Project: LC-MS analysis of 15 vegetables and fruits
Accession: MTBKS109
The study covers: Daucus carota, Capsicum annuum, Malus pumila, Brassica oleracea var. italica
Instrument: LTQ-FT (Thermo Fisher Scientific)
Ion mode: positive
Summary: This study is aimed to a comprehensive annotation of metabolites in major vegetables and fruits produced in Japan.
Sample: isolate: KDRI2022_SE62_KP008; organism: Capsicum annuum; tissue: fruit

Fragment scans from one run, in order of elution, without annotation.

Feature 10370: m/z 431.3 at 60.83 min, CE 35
413.2:100 395.3:58 285.3:34 257.2:21 377.2:19 267.2:17 189.2:14 283.2:13 301.1:12 229.2:12 187.1:11 173.1:11 369.3:11 255.3:10 159.1:8 367.2:8 227.2:7 149.0:6 265.2:6 241.2:5 339.2:5 313.3:5 299.2:5 215.1:5 271.3:5 394.6:5 209.2:5 163.0:4

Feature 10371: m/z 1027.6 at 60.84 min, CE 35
866.3:100 865.5:75 796.0:47 984.4:45 720.6:27 372.6:26 390.2:22 542.3:19 515.4:19 797.0:16 1027.7:15 299.2:14 908.5:11

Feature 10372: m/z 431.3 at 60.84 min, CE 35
414.4:100 396.4:82 286.2:40 413.6:32 258.2:32 268.2:28 256.3:25 285.4:24 378.1:23 368.2:21 230.1:20 302.2:19 229.1:18 370.3:17 395.7:17 228.3:17 190.1:16 352.3:16 257.0:14 267.2:14 255.2:14 282.2:14 415.3:14 157.1:13 284.2:13 189.1:13 160.0:12 266.3:12

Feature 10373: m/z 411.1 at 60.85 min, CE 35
393.3:100 392.4:49 370.3:23 351.2:16 337.1:12 383.6:11 375.3:11 350.4:10 271.1:9 183.0:8 397.3:8 299.3:7 313.5:7 327.1:7 325.2:7 173.0:7 365.3:7 355.4:7 323.2:7 171.0:6 231.1:6 402.2:6 319.1:6 145.0:6 283.3:6 353.3:6 191.2:6 237.0:6

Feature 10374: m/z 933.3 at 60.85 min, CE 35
753.7:100 407.6:96 915.0:96 850.9:65 630.3:64 917.3:41 834.5:39

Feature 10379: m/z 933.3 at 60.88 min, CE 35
916.0:100 870.1:74 711.1:45 813.7:38 405.4:28 898.0:23 889.9:17 862.4:13 876.0:12

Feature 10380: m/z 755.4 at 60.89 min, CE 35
737.3:100 667.2:34 711.5:20 719.1:20 693.4:15 593.4:13 598.7:10 346.9:8 575.4:7 285.2:7 407.2:7 451.0:6 509.4:5 645.2:5 411.4:5 557.2:5 669.5:4 535.1:4 692.3:4 327.5:4 547.2:4 637.6:3 300.1:3 377.2:3 443.5:3 267.2:3 625.3:3 480.4:3

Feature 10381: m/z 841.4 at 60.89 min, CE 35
431.5:100 351.6:65 639.6:55 361.7:37 285.5:37 601.3:30 807.5:30 822.1:28 648.8:25

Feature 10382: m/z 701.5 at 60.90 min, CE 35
683.4:100 665.4:53 553.5:19 647.4:12 555.6:9 639.4:8 363.4:8 267.2:8 537.6:7 637.4:7 335.3:7 381.4:6 227.1:5 349.4:5 271.2:5 571.4:5 379.4:5 417.2:5 551.5:5 279.2:5 583.5:4 573.3:4 229.0:4 481.5:4 655.4:4 657.5:4 387.3:4 269.3:4

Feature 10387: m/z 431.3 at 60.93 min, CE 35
413.2:100 395.2:63 285.2:33 257.1:20 229.2:14 369.2:13 173.1:13 189.1:13 377.3:13 267.1:13 283.1:10 367.2:9 301.1:8 255.1:8 227.2:7 313.2:6 351.3:6 187.0:6 327.2:6 159.1:5 359.2:5 265.2:4 211.1:4 163.1:4 315.2:4 339.3:4 149.1:4 175.1:4

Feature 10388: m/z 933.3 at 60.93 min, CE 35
846.8:100 505.7:64 732.4:56 606.9:37

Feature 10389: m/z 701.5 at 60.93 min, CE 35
683.4:100 665.5:41 647.6:14 553.6:13 583.4:12 621.6:11 571.6:11 555.4:11 381.3:10 295.2:9 591.5:9 639.5:8 237.2:8 283.3:7 585.5:7 525.6:7 255.1:7 363.3:6 403.5:6 421.3:6 535.4:6 399.3:6 503.5:6 609.4:6 619.6:5 331.1:5 657.2:5 385.5:5

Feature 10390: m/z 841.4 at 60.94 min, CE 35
841.3:100 281.1:88 822.2:69 413.2:66 448.7:60 805.3:55 309.3:52 548.4:52 721.4:35 814.8:35 750.8:32 262.3:24

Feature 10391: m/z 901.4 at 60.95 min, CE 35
429.5:100 497.2:55 591.4:50 357.0:35 882.9:34 559.3:33 865.8:30 416.8:26 760.3:22 577.2:16

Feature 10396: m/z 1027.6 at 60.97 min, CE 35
865.4:100 847.9:38 555.9:29 555.2:25 878.1:23

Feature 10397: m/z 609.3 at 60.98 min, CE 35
591.3:100 573.4:51 447.4:45 555.3:25 445.3:14 281.2:10 255.1:9 459.4:9 309.0:8 471.4:8 465.4:8 229.1:8 323.2:7 537.3:7 283.1:7 321.1:7 417.2:7 241.3:6 335.1:6 337.1:6 349.3:6 443.3:5 429.1:5 501.3:5 463.2:5 289.2:5 239.2:5 295.1:5

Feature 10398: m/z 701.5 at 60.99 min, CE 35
683.4:100 665.6:45 553.5:21 647.6:14 571.5:11 639.5:10 555.4:10 271.3:8 521.2:8 573.6:8 381.3:8 283.3:8 241.1:7 423.4:7 459.4:6 265.2:6 253.4:6 591.5:6 267.0:6 401.4:6 539.6:6 443.3:6 255.2:6 281.1:6 619.5:5 607.5:5 515.5:5 295.3:5

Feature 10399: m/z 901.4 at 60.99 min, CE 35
314.7:100 667.2:51 339.3:34 448.3:33 856.2:33 455.5:30 343.0:29 845.1:27 839.4:25 785.2:25 395.3:23 335.1:15

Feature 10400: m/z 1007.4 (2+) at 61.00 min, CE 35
298.2:100 710.8:63 814.0:48 319.3:35 682.5:33 557.0:29

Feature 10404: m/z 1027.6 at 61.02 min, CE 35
703.5:100 909.2:54 666.0:34 339.2:29 745.7:28 972.1:21

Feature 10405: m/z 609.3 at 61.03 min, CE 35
591.3:100 447.3:37 573.4:36 555.3:30 445.3:18 419.3:11 351.3:10 283.1:9 489.3:8 459.3:7 471.3:7 365.4:6 429.2:6 279.2:6 485.4:6 467.3:6 465.3:6 201.1:5 281.1:5 297.1:5 513.5:5 295.1:5 310.7:5 431.2:5 387.3:5 227.1:5 581.4:5 537.4:5

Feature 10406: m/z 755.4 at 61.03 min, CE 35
737.5:100 451.1:93 711.3:71 407.1:45 449.0:29 693.3:23 633.7:21 667.5:17 592.5:17 285.2:15 281.0:14 389.1:13 593.3:11 429.6:11 669.6:11 575.2:10 257.4:8 325.3:8 254.3:7 404.8:7 345.4:7 719.5:6 321.2:6 640.7:6 557.5:6 613.6:6 468.4:5 565.5:5

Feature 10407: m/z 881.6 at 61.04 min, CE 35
881.7:100 702.5:70 344.4:42 838.0:38 428.5:34 718.7:29 255.2:28 703.1:27 701.4:24 820.8:23 325.3:21 720.4:21 600.5:19 569.8:17 480.2:17 778.4:13 685.6:11 822.5:11 612.8:10 684.5:7

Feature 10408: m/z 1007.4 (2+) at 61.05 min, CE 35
553.3:100 845.6:81 589.9:72 649.8:65

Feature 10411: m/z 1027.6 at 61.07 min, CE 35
845.4:100 983.6:86 745.7:85 703.7:37 677.3:37

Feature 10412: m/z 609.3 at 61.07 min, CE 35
591.4:100 447.3:46 573.3:42 555.3:14 419.4:11 581.2:11 309.2:11 229.0:10 445.2:9 293.1:8 465.5:8 297.1:8 471.5:7 513.4:7 319.2:7 299.2:7 351.2:6 333.3:6 335.2:6 429.5:6 485.4:6 283.2:6 366.9:6 239.1:6 475.3:6 253.2:6 387.3:5 281.3:5

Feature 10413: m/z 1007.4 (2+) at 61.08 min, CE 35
936.6:100 356.1:61 535.6:43 712.3:17

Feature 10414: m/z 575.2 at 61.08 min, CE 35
557.3:100 395.1:89 556.4:73 359.0:62 377.1:40 539.1:36 520.9:34 393.4:31 341.1:25 411.3:19 413.3:18 309.1:16 303.2:15 426.7:15 394.4:14 412.6:12 267.3:12 311.1:11 325.2:11 538.3:10 248.8:10 466.8:10 392.8:10 321.4:9 297.2:9 283.4:9 539.7:9 429.3:9

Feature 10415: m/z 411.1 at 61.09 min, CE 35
393.2:100 392.3:69 243.1:22 264.7:14 237.1:13 367.2:12 279.4:11 158.9:11 353.0:10 375.3:10 253.3:10 163.1:10 245.4:9 244.0:9 287.5:9 317.5:9 193.3:8 368.2:7 351.4:7 177.1:7 276.1:7 341.3:7 329.3:7 280.3:6 364.2:6 290.5:6 325.0:6 161.2:6

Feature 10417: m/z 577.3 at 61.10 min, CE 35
559.2:100 541.3:50 413.2:39 431.3:34 395.3:32 523.3:29 257.2:12 285.2:10 377.2:10 385.3:7 429.3:7 369.2:7 497.2:7 283.2:7 485.2:7 267.2:7 321.3:6 229.2:6 303.2:6 375.2:6 403.3:6 301.1:5 443.5:5 323.3:5 213.1:5 241.0:5 339.1:5 295.3:5

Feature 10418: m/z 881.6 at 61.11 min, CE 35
837.5:100 701.5:47 863.3:41 648.2:20 735.5:16 495.4:14 632.9:14 351.3:12 343.3:10 576.3:9 538.3:9 793.5:8 331.0:8 845.4:8 719.9:7 601.6:7 719.2:5

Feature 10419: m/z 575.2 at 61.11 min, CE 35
557.3:100 556.4:86 539.2:44 395.1:43 411.0:40 429.3:39 394.5:32 413.2:31 393.4:24 229.1:19 359.1:16 283.3:16 376.7:16 341.1:15 438.9:14 187.1:13 297.3:13 381.3:12 514.5:12 421.1:12 257.3:11 494.5:11 184.1:11 325.2:11 291.2:11 491.0:11 213.2:10 223.2:10

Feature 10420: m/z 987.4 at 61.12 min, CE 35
558.8:100 705.0:56 539.3:38 441.3:37 927.3:31 951.3:31 987.7:29 434.7:27 482.7:23 499.4:23 397.0:19

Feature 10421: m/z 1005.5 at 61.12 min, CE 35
919.3:100

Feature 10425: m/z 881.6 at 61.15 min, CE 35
701.4:100 719.5:33 836.9:17 652.6:16 863.6:15 615.6:11 313.4:11 573.3:10 359.0:10 582.8:9 761.4:9 685.6:8 837.7:7 553.7:7 555.7:6 285.2:6 683.7:6 466.8:6 819.2:6 483.2:5 590.6:5 596.7:5 665.6:5 547.6:5 495.2:4 753.8:4 489.5:4 657.5:4

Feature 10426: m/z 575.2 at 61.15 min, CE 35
557.4:100 413.2:73 556.5:61 393.4:56 171.0:42 504.5:39 217.0:37 539.3:37 428.7:33 301.2:29 411.4:29 429.4:28 261.2:27 323.4:27 238.2:26 206.9:26 368.1:26 427.7:25 247.3:24 268.6:24 220.0:23 189.0:23 394.5:22 443.4:21 283.0:19 253.1:19 197.3:18 285.3:18

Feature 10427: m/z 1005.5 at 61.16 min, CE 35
842.4:100 445.2:27

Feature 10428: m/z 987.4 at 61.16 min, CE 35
927.1:100 297.1:66 970.2:60 499.2:46 913.6:42 377.2:39 523.3:24 752.3:20 291.4:19 515.4:17 639.6:16 314.5:14

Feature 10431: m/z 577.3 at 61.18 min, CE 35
431.3:100 559.3:93 541.4:60 413.2:33 523.5:32 395.1:28 505.4:27 281.3:14 189.0:13 339.3:12 229.1:12 497.2:12 187.0:12 443.6:11 335.1:10 283.3:9 309.4:9 351.2:8 295.3:8 327.1:8 370.2:8 429.2:8 285.2:8 341.1:7 249.1:7 323.1:7 367.3:7 305.0:6

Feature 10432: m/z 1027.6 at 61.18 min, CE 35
702.4:100 866.6:63 704.4:62 1010.5:56 882.2:53 701.2:39 984.5:33 556.3:29 745.8:27 900.4:25 684.5:25 778.7:24 610.7:23 720.4:21 868.1:20 370.3:16 864.2:16 948.7:15 848.2:14 703.0:13 574.5:12 683.8:11 465.2:10 607.2:8 992.5:7

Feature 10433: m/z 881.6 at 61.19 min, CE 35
701.5:100 863.6:27 719.6:15 683.5:12 837.5:11 573.4:11 665.4:10 845.7:7 719.0:6 647.7:4 703.4:4 617.4:4 553.6:4 571.3:3 595.6:3 838.4:3 471.3:2 633.2:2 631.5:2 569.7:2 485.5:2 363.4:2 725.5:2 609.5:2 827.6:2 555.6:2

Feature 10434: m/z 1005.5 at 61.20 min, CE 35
845.2:100 952.0:69

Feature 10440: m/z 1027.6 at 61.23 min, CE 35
405.2:100 701.5:96 847.7:85 830.2:80 604.5:66 360.3:64 617.3:56 560.5:54 308.4:53 866.2:51 546.6:47 861.4:31 616.6:29 974.1:27 702.5:25

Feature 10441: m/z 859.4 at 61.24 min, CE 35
639.2:100 754.4:56 443.5:54 781.3:52 701.3:50 375.3:47 520.4:47 841.6:47 565.0:36 307.2:31 679.4:26 539.3:19 655.3:18

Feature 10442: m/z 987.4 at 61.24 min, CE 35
343.4:100 731.5:56 427.3:36 413.3:29 414.0:28 839.2:24 685.8:19 942.4:17

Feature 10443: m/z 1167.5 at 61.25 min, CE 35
565.5:100 1013.5:72 1107.4:43 985.7:42 607.5:37

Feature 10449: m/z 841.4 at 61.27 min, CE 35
823.2:100 679.3:62 285.2:36 805.2:35 413.3:35 661.4:30 643.4:16 429.3:16 533.0:15 575.2:14 521.3:13 678.6:11 265.2:10 431.2:10 282.9:9 365.2:9 301.1:8 387.2:7 497.3:7 375.4:7 257.2:7 625.2:7 735.5:7 395.1:6 557.5:6 255.3:6 411.3:6 339.1:6

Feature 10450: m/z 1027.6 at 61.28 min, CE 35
848.5:100 702.6:93 1010.4:76 866.5:49 882.5:44 701.5:39 719.7:31 847.3:21 700.5:18 574.3:18 592.5:17 718.7:13 665.9:12 974.4:12 615.7:10 892.2:9 555.7:9 320.2:8 554.4:8 538.6:7 322.3:7 572.5:7 368.7:7 535.2:7 720.7:6 661.9:6 570.4:6 566.4:5

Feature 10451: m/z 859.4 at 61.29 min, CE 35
431.4:100 841.5:46 823.4:43 697.4:35 297.5:29 679.5:26 677.8:22 533.3:20 395.3:19 700.2:18 313.3:18 563.7:18 813.7:18 822.3:16 779.8:16 609.0:15 582.5:15 649.2:15 283.2:15 840.6:14 557.2:14 587.6:13 303.1:13 661.1:13 785.6:12 253.3:12 625.5:10 548.4:9

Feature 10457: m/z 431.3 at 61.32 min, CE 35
413.2:100 395.2:61 285.2:24 257.2:21 189.1:15 267.2:13 377.2:12 229.1:12 173.0:11 369.2:10 301.2:9 283.2:8 367.3:8 227.2:7 187.0:6 255.2:6 351.3:5 159.0:5 339.2:5 271.2:4 203.2:4 315.2:4 385.3:4 313.3:4 349.4:3 265.2:3 201.1:3 161.1:3

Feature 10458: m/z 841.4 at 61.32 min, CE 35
823.3:100 679.1:73 413.3:68 661.2:55 285.3:50 533.3:40 575.3:39 787.3:32 643.3:31 515.3:26 677.2:23 625.1:19 521.2:16 267.1:16 497.3:16 359.1:16 283.2:15 805.3:15 377.5:13 503.1:13 635.1:12 599.4:11 375.3:11 319.3:11 430.8:11 447.5:9 641.5:8 472.8:8
